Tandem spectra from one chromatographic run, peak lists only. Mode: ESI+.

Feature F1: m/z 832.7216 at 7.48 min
184.0734|1000 774.6571|211
773.5254|204 185.0765|138
649.5150|91 830.0812|35
649.5491|26 627.5721|22
814.6881|22

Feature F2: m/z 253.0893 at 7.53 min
195.0361|1000 116.9686|874
59.0640|587 134.9778|81
253.0883|80 114.9504|27
88.9409|26 152.9885|22
196.9248|16 194.0880|15

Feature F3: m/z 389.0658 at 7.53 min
195.0363|1000 116.9685|352
371.0537|175 389.0673|66
134.9791|59 152.9894|27
329.0076|17 114.9511|12
268.9433|11

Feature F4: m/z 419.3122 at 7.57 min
419.3112|1000 410.3008|660
256.9638|224 86.0976|43

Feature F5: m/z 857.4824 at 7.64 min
195.0357|1000 857.4809|832
116.9693|79 184.0724|38

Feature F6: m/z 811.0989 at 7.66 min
751.5822|1000 627.5861|677
626.5798|641 750.5754|436
751.5564|191 587.5940|48
184.0723|41 184.0852|41
86.1036|18

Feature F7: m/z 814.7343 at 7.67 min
184.0740|1000 185.0764|320
796.6762|129 812.1069|98
125.0007|52 86.0986|20

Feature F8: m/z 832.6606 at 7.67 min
832.6583|1000 184.0737|231
185.0769|104 612.6160|70
630.6185|60 814.6754|49
774.6395|42 803.1212|41
124.9991|36 814.7101|36

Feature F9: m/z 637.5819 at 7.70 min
602.5230|1000 340.2938|247
339.2888|201 337.2747|199
620.5328|198 338.2776|188
601.5143|27 263.2384|15
600.6183|13 264.2408|11

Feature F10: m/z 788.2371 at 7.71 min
184.0735|1000 125.0017|44
785.1824|40 769.6611|36
86.0991|24 185.0772|18

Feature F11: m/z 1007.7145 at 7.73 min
813.6851|1000 1007.7125|220
184.0737|144 795.6683|12

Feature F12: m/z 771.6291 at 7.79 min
771.6363|1000 630.6180|713
612.6096|286 264.2722|100
753.6250|57 710.5922|53
753.6484|39 184.0736|37
264.2873|14 550.6284|13

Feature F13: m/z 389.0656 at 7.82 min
195.0364|1000 116.9687|407
371.0541|154 134.9790|62
389.0633|39 329.0084|38
152.9909|18 311.0043|17

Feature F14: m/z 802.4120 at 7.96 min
184.0740|1000 185.0765|106
784.6785|50 125.0003|45
800.1292|44 799.1451|29
783.6741|27 86.0989|19
800.1674|15

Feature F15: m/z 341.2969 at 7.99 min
341.2984|1000 67.0565|107
69.0740|18

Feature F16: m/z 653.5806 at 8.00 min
653.5764|1000 59.0660|376
635.6285|247

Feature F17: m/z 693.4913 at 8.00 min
633.4830|1000 321.2116|696
377.2343|197 295.1902|149
339.2202|98 321.2368|78
395.2502|44

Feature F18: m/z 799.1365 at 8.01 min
411.0463|1000 217.0181|663
605.0738|489 587.0555|190
545.0098|46 781.0749|42
799.1371|28 781.1063|14

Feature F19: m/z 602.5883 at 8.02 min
602.5844|1000 236.2371|335
584.5803|121 264.2698|75
254.2491|67 224.2384|49
572.5797|30 252.2648|25
600.6232|24 262.2550|16

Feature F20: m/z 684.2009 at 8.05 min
684.2029|1000 429.0889|301
341.0180|189 355.0712|129
221.0848|46 281.0515|40
400.9840|31 266.9993|30
207.0320|29 295.1046|17

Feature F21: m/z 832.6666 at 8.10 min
832.6663|1000 773.5121|108
649.5187|95 184.0742|64
670.6661|35 652.6495|17
830.0109|15 387.2991|8
814.6167|7 446.3293|6

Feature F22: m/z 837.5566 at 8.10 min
778.6102|1000 654.6157|599
643.5273|425 837.5553|205
217.0179|160 643.5805|130
642.5738|27 777.5941|26

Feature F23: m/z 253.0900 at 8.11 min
195.0358|1000 116.9686|718
59.0637|403 253.0880|95
134.9791|62 88.9394|29
114.9527|28 152.9895|25

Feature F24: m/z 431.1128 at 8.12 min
237.0830|1000 195.0362|692
116.9685|181 431.1136|98
134.9817|35 371.0589|21
177.0259|16

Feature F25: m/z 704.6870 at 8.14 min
59.0636|1000 184.0745|489
628.5924|276 264.2682|149
668.6083|95 185.0708|75

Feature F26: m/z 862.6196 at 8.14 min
862.6123|1000 668.6051|736
184.0746|295 780.5455|246
804.6786|200 845.4611|102
778.6196|98 104.1106|54
803.5526|50 803.5806|50

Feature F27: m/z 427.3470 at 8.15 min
162.9467|1000 418.3294|701
222.0193|466 232.9974|407
184.0754|258 148.8960|139
118.9205|125 240.0303|118
86.0978|106 165.1100|98

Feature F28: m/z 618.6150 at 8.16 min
618.6130|1000 264.2686|285
600.5975|104 282.2784|83
250.2533|56

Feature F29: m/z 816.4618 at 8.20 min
184.0739|1000 185.0770|86
125.0014|69 813.1057|43
797.6800|41 798.6944|34
814.1017|28 86.0988|19
813.1783|17 614.6400|17

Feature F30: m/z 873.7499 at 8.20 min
815.7007|1000 184.0734|205
873.7474|132

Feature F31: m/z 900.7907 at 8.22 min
841.6077|1000 900.7880|709
717.6155|213 695.6365|60
897.8184|47 86.0985|43
878.6982|34 829.7181|31
184.0738|28

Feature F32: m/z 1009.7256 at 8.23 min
815.6983|1000 1009.7283|232
184.0733|135 797.6920|21
815.8426|11

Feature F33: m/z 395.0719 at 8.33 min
201.0444|1000 395.0720|432
140.9860|108 232.9825|74
98.9413|66 294.0092|45
293.0071|39 219.0578|31
159.0023|21 335.0283|17

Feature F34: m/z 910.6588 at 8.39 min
910.6625|1000 492.3711|208
852.6884|182 850.6545|81
184.0747|46 793.6208|39
552.4047|27 593.2621|20
850.5958|19 815.3547|19

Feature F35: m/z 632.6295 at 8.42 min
632.6262|1000 264.2696|201
265.2712|169 614.6182|67
283.2888|39 266.2727|33
253.2702|20 284.2856|18
282.2859|14 252.2692|14

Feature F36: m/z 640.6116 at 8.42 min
605.5484|1000 339.2895|550
341.3040|532 623.5596|79
367.3220|31 313.2752|27
340.2474|18 603.6133|15
265.2530|15 195.0361|13

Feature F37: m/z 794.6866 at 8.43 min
794.6850|1000 264.2693|135
184.0731|55 614.6197|46
614.6376|23 792.1158|20
616.6463|18 282.2803|17
751.5424|16 503.4139|15

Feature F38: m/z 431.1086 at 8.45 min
237.0830|1000 195.0357|698
116.9685|238 431.1113|74
134.9794|48 152.9888|14

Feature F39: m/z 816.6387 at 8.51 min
184.0730|1000 195.0363|549
816.6375|441 185.0745|120
798.6762|81 116.9711|36
765.5255|26 704.5663|25
654.7052|24 757.4786|20

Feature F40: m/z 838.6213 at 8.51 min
644.5910|1000 838.6302|860
779.6084|134 655.6127|102
761.5024|97 791.5532|85
217.0167|80 779.6291|70
780.5448|56 184.0730|52

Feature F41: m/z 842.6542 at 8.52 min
842.6588|1000 195.0358|993
184.0713|196 644.6141|176
116.9681|79 812.5496|42
184.0840|40 185.0827|30
134.9813|25 784.5734|20

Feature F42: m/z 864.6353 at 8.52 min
670.6128|1000 217.0202|80
668.5199|23

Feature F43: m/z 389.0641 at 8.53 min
195.0362|1000 116.9687|365
371.0534|155 389.0629|50
134.9793|50 152.9888|24
329.0065|20 114.9533|11

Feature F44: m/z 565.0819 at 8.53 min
371.0544|1000 195.0362|310
329.0073|149 565.0782|83
310.9993|72 116.9687|45
268.9520|44 353.0465|24
295.0007|15 159.0155|12

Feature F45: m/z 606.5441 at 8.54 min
588.6208|1000 266.2849|937
588.6010|699 237.2377|136
224.0522|88 238.2382|45
195.0324|41

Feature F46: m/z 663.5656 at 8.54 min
607.3855|1000 495.2604|760
663.5731|711 551.3309|553
369.3507|206 645.6337|186
257.2287|88 383.1329|72
439.2123|58 645.5521|47

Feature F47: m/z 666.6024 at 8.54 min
631.5591|1000 666.6061|751
649.5742|236 367.3400|228
311.3084|210 367.3204|177
631.5171|133 631.5934|100
339.2831|97 184.0695|36

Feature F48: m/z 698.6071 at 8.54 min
698.6055|1000 369.3528|591
663.5781|162 662.6285|60
257.2118|52 277.2170|35
147.1161|34 149.1369|28
680.6140|24 662.6539|24

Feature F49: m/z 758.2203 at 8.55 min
758.2203|1000 281.0510|170
503.1075|134 429.0870|92
341.0168|68 355.0685|47
415.0343|46 221.0827|38
147.0655|20 207.0336|17

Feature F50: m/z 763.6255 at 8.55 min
763.6301|1000 184.0760|358
341.0070|173 147.0620|85
125.0016|70 420.0238|64
415.0344|64 285.0423|53
281.0459|52 222.0803|47

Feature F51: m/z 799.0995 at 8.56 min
411.0450|1000 217.0177|537
605.0742|228 587.0544|219
781.0817|170 799.0999|116
605.0370|76 393.0344|44
545.0032|28 409.7607|15

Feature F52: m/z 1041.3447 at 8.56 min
1041.3330|1000 355.0722|243
429.0840|227 504.1054|177
503.0981|144 372.0998|126
445.1194|116 356.0765|101
281.0502|100 371.1043|96

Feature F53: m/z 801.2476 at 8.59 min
589.0532|1000 413.0556|563
740.9894|542 783.0737|536
801.2451|525 412.0508|511
658.9824|441 607.0342|418
607.0773|404 217.0186|397

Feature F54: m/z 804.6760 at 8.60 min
804.6829|1000 184.0737|173
745.4770|53 621.4876|49
744.6204|30 744.5790|21
786.6711|16 474.3326|10
473.3293|8 802.1319|7

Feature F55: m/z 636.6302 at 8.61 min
618.6161|1000 264.2683|308
278.2850|240 636.6360|162
600.6050|97 296.2928|58
282.2773|34 252.2684|32
354.3796|32 250.2534|21

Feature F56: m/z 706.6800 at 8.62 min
706.6852|1000 59.0642|152
385.3525|141 689.5701|138
339.2921|68 184.0735|54
580.3613|51 629.5344|26
119.0975|23 690.6374|14

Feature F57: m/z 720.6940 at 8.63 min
720.6968|1000 579.5355|466
59.0624|150 579.5143|114
184.0741|100 59.0794|24

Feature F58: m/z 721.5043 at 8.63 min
721.5016|1000 580.5287|200
451.2229|132 59.0670|64

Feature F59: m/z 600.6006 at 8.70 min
600.6089|1000 264.2687|630
250.2497|100 313.2680|44
264.2971|40 252.2662|30

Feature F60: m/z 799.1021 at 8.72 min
411.0462|1000 217.0179|561
605.0738|302 587.0542|211
799.1045|146 781.0810|136
393.0349|37 544.9940|10

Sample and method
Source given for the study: Homo sapiens/Rattus norvegicus
Run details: method: QTOF positive mode
Project: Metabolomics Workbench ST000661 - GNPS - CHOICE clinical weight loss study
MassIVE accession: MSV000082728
